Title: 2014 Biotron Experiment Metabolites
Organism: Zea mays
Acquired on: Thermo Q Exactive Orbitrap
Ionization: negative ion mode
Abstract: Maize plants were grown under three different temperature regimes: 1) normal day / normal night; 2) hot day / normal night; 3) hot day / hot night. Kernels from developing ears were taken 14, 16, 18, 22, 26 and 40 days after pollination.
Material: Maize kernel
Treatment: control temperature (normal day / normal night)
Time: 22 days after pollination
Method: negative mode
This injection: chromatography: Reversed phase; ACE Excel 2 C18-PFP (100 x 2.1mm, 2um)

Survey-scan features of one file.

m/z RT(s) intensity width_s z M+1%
294.953 651 3.9e4 179 - -
142.996 653 5.4e4 237 - -
92.007 653 2.2e5 30 - -
129.019 653 3.9e4 8 - -
91.026 654 3.1e4 7 - -
324.217 654 2.9e5 4 1 21
112.982 655 1.3e5 47 - -
392.205 655 7.5e4 4 1 22
165.979 655 6.8e4 6 - -
78.958 655 3.2e4 2 - -
96.960 656 2.1e5 8 - -
170.944 656 1.2e5 21 - -
146.961 657 1.6e5 36 - -
127.015 657 1.2e5 147 - -
112.972 657 8.3e4 11 - -
88.004 657 7.7e4 304 - -
112.953 657 5.5e4 9 - -
198.078 658 5.3e4 4 - -
113.011 658 3.1e4 11 - -
280.983 659 2.6e5 7 1 7
394.227 659 6.0e4 4 1 22
170.944 659 1.1e5 4 - -
91.026 659 3.2e4 9 - -
412.967 659 3.1e4 7 - -
140.986 660 9.2e4 36 - -
101.024 660 6.7e4 15 - -
98.024 660 5.7e4 18 - -
345.982 660 5.5e4 7 - -
322.977 660 3.2e4 6 - -
192.929 661 5.9e4 314 - -
91.013 661 5.0e4 18 - -
309.171 661 5.0e4 5 - -
75.008 661 9.5e4 20 - -
409.019 662 8.5e4 5 1 19
306.919 663 1.1e5 334 - -
170.944 663 1.1e5 4 - -
93.007 664 1.1e5 61 - -
140.986 664 9.2e4 5 - -
83.036 664 4.0e4 245 - -
129.019 665 4.2e4 10 - -
